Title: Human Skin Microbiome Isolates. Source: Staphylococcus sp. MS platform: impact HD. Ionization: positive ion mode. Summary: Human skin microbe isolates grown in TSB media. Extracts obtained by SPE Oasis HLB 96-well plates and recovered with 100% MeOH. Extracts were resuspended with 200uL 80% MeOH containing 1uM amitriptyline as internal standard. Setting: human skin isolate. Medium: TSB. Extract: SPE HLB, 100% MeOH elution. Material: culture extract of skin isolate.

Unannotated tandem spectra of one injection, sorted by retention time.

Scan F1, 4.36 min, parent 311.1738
Peak m/z     I
295.0477     100
209.0989     45
298.0341     26
130.9761     22
296.0512     19
153.0299     14
185.0501     14
148.9879     13
309.1156     12
119.0579     11
224.0299     11
280.0265     10
237.0967     10
191.0877     10
111.0168     10
83.0165      9
109.0732     9
266.1126     9
210.1022     8
93.0387      8
79.0227      8
95.0569      8

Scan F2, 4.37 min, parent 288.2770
Peak m/z     I
288.2765     100
106.0583     33
88.0448      21
70.0317      9
110.0435     7
270.2634     4
81.0385      3
113.0331     3
107.0594     3
85.0708      3
130.9763     3
95.0564      2
91.0246      2
109.0718     2
132.0560     2
119.0573     2
104.9615     2
205.0197     2
105.0421     2
167.0009     2
79.0223      2
86.0677      2

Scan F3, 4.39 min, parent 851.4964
Peak m/z     I
437.1964     100
169.1118     68
231.1547     67
409.2012     65
183.1288     48
550.2865     46
441.3012     42
438.1989     33
338.1231     31
263.1248     28
211.1273     28
360.1849     26
86.0649      24
189.0659     22
197.1096     21
324.2170     21
70.0312      19
644.0142     18
171.0557     18
607.3037     16
120.0533     16
341.1746     15

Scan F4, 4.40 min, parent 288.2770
Peak m/z     I
288.2766     100
106.0579     25
88.0450      25
70.0319      10
270.2637     5
110.0427     5
130.9757     5
148.9893     4
120.0538     3
149.1062     3
111.9986     3
109.0732     2
71.0517      2
92.9864      2
122.0844     2
198.0580     2
135.0925     2
174.9975     2
102.0635     2

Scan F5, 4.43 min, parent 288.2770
Peak m/z     I
288.2772     100
106.0579     39
120.0531     24
88.0446      17
110.0422     8
113.0322     8
70.0317      6
121.0743     6
81.0376      6
130.9736     5
109.0727     5
107.0600     5
166.9993     5
84.0501      4
156.0573     4
130.0400     4
133.0789     4
147.0970     4
203.0891     4
270.2698     4
71.0530      4
166.0459     4

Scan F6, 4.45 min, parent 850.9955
Peak m/z     I
437.1964     100
231.1539     58
409.2017     56
338.1247     53
211.1268     52
169.1129     50
441.3010     32
550.2853     32
86.0656      29
644.0082     28
263.1254     25
189.0672     23
607.3057     23
438.2002     20
183.1307     20
324.2182     19
70.0316      18
120.0534     17
630.8346     16
518.3091     15
155.0572     14
559.3278     14

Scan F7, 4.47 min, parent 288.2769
Peak m/z     I
288.2766     100
270.2645     36
110.0446     12
130.9766     12
106.0575     8
70.0322      8
88.0452      8
271.2670     7
109.0720     6
102.0621     6
148.9885     5
137.0450     5
244.2505     5
84.0482      5
164.9679     4
113.0328     4
268.2460     4
86.0654      4

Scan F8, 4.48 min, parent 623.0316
Peak m/z     I
540.0034     100
623.0314     83
477.9844     37
558.0149     32
393.9632     25
475.9899     22
455.9824     22
413.9706     15
331.9433     14
415.9658     14
541.0062     10
351.9508     9
289.9305     8
457.9778     7
290.9143     6
269.9236     5
353.9459     5
373.9548     5
125.9656     5
329.9475     5
287.9338     4
333.9393     4

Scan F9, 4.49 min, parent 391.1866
Peak m/z     I
374.1820     100
391.1871     95
359.1598     45
211.0602     34
375.1849     34
335.1204     15
318.1187     15
360.1625     14
227.0569     10
376.1839     7
212.0640     6
154.9941     6
195.0290     5
129.0759     4
303.0929     4
181.0473     4
336.1275     4
195.0629     3
126.9964     3
152.9772     3
389.2146     3
138.9952     3

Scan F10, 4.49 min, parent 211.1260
Peak m/z     I
154.0504     100
98.0306      93
138.1032     64
211.1271     53
70.0318      53
183.1285     46
86.0650      37
114.0639     25
153.0442     19
72.0103      17
155.0562     12
155.1322     11
110.0339     9
209.1090     9
130.9774     7
169.0562     7
95.0561      6
122.9947     6
127.0617     6
92.9916      6
112.0003     6
139.1029     6

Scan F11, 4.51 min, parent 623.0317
Peak m/z     I
540.0033     100
623.0309     86
477.9852     39
558.0149     32
393.9631     25
475.9883     24
455.9820     21
413.9702     16
415.9657     14
331.9438     13
351.9502     10
541.0056     9
289.9311     9
457.9788     6
269.9238     5
353.9462     5
290.9146     5
287.9344     5
329.9478     4
291.9267     4
333.9397     4
395.9596     4

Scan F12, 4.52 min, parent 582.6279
Peak m/z     I
437.1874     100
263.1248     23
438.1925     21
70.0321      14
169.1118     10
129.0764     10
110.0446     9
558.0125     7
226.1380     6
115.0590     5
264.1290     5
119.0582     5
326.1627     4
197.1090     4
84.0503      4
166.0642     4
283.0050     4
395.1941     4
266.1463     3
155.0586     3
245.1112     3
86.0652      3

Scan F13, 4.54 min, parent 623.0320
Peak m/z     I
540.0029     100
623.0313     89
477.9850     38
558.0152     32
393.9630     23
475.9886     23
455.9830     20
413.9703     15
415.9658     14
331.9433     12
541.0056     10
351.9503     10
289.9316     6
457.9794     6
269.9235     5
353.9463     5
373.9567     5
395.9593     4
290.9146     4
287.9354     4
329.9472     4
478.9846     4

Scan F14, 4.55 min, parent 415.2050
Peak m/z     I
119.0588     100
135.0557     14
120.0621     14
107.0574     10
91.0239      6
133.0395     3
136.0591     2
117.0429     2

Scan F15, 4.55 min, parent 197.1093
Peak m/z     I
154.0506     100
70.0312      80
98.0307      79
124.0860     58
197.1086     46
169.1126     32
98.9469      31
141.1147     23
72.0478      21
121.0013     17
153.0416     17
116.9590     13
150.9460     12
100.0462     11
95.0190      10
195.0943     9
155.0554     8
132.9341     8
180.0825     8
127.0600     8
148.9896     7
134.9695     6

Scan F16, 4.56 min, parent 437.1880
Peak m/z     I
437.1873     100
397.1732     12
303.1076     3
398.1749     3
415.1848     2
110.0440     1
70.0321      1
129.0760     1
120.0545     1
399.1769     1
435.2654     1
375.1875     1
226.1392     1
416.1908     1
304.1104     1
84.0502      1

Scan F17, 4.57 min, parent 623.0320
Peak m/z     I
540.0040     100
623.0314     91
477.9849     40
558.0146     32
475.9886     24
393.9633     24
455.9822     19
413.9700     15
415.9655     14
331.9435     13
351.9512     10
541.0068     9
289.9314     7
457.9787     6
269.9234     5
290.9150     5
373.9575     4
291.9264     4
395.9579     4
329.9483     4
353.9469     4
311.9375     4

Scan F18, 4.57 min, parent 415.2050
Peak m/z     I
119.0588     100
135.0565     13
107.0578     12
120.0620     12
91.0243      4
133.0406     4
117.0426     3
136.0568     3
413.2771     2
70.0321      2

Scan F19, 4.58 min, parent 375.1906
Peak m/z     I
358.1872     100
375.1904     97
343.1632     64
359.1908     29
211.0607     19
344.1665     17
319.1252     11
179.0319     8
302.1216     7
360.1878     6
154.9932     5
195.0641     4
345.1639     4
287.0974     4
212.0649     3
320.1290     2
126.9955     2
315.1299     2
138.9968     2

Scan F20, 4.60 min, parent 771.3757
Peak m/z     I
397.1735     100
398.1770     26
415.1846     19
399.1747     8
416.1886     5
375.1907     2

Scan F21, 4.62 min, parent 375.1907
Peak m/z     I
358.1870     100
375.1900     84
343.1630     80
359.1903     30
344.1663     22
211.0608     19
179.0323     12
319.1246     11
302.1216     9
360.1876     7
195.0646     7
154.9934     5
345.1633     5
287.0973     4
212.0649     4
315.1308     3
320.1283     3
138.9970     3
194.0564     2
126.9953     2
149.0724     2

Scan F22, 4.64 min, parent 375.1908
Peak m/z     I
358.1876     100
375.1908     84
343.1632     82
359.1910     27
344.1665     24
211.0607     18
179.0320     12
319.1245     10
302.1214     8
360.1878     7
195.0641     7
345.1642     5
154.9937     4
287.0986     4
212.0634     4
194.0574     4
320.1296     3
315.1306     3
138.9959     3
126.9963     2

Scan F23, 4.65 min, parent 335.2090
Peak m/z     I
335.2079     100
84.0489      8
110.0447     7
129.0760     7
123.0556     7
333.1961     6
70.0320      6
148.9882     6
98.9446      6
130.9764     6
120.0542     5
105.0405     4

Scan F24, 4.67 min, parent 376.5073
Peak m/z     I
358.1870     100
343.1636     37
359.1897     25
211.0615     21
130.9756     17
319.1270     15
129.0755     11
148.9887     11
223.0335     8
360.1921     8
110.0427     8
120.0547     8
344.1664     8
167.0005     7
302.1224     6
320.1306     6
318.2337     6
136.0533     5
154.9926     5
70.0335      5
84.0500      4
103.0272     4

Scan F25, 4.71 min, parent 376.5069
Peak m/z     I
358.1879     100
343.1626     48
130.9765     27
129.0773     25
120.0541     24
211.0598     23
148.9874     22
359.1941     20
318.2294     16
319.1228     15
84.0492      13
223.0324     11
244.1425     11
70.0307      11
110.0435     11
86.0295      11
167.0502     10
86.0666      9
226.1355     9
249.0803     8
255.2143     8
254.1369     7

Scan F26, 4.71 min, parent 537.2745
Peak m/z     I
255.2169     100
263.1256     77
129.0771     47
226.1385     32
70.0321      28
217.1141     27
169.1116     26
136.0502     25
256.2212     22
84.0481      20
264.1284     19
461.1846     16
166.0653     16
195.0945     15
535.2531     14
120.0548     14
245.1115     14
240.1177     13
197.1094     13
171.0561     12
326.1632     12
189.0673     10

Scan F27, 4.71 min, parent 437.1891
Peak m/z     I
437.1868     100
129.0759     45
110.0428     29
70.0308      23
136.0503     22
229.1388     21
435.2675     19
120.0557     19
303.1108     18
397.1763     13
183.1285     12
266.1519     12
226.1359     11
217.1140     10
326.1949     10
211.1244     9
84.0518      9
127.0623     8
245.1146     7
263.1234     7
130.0807     7
274.1442     6

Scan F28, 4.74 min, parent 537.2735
Peak m/z     I
263.1241     100
129.0762     57
169.1118     45
70.0318      40
226.1392     34
461.1877     31
535.2537     25
120.0539     23
84.0487      21
136.0505     20
264.1285     20
534.3790     19
255.2197     19
326.1634     19
217.1152     17
110.0438     15
389.2108     13
240.1151     13
116.0437     12
102.0255     12
389.1776     12
86.0660      11

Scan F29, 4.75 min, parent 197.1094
Peak m/z     I
154.0504     100
105.0058     66
98.0308      55
119.0235     38
70.0315      36
91.0243      35
124.0865     31
197.1092     26
77.0070      26
169.1120     25
98.9452      25
153.0439     22
116.9573     11
95.0187      11
72.0467      11
100.0469     10
141.1155     9
180.0799     8
132.9313     8
134.9743     7
155.0562     6
137.0461     5

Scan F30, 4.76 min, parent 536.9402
Peak m/z     I
263.1254     100
70.0318      56
461.1812     54
129.0764     51
169.1132     32
136.0506     30
226.1390     28
120.0542     26
84.0490      23
389.1769     20
534.3785     18
116.0439     17
535.3190     17
479.1902     16
197.1103     15
110.0454     15
233.1104     14
217.1131     14
326.1652     14
104.0249     13
181.1122     12
389.2080     12
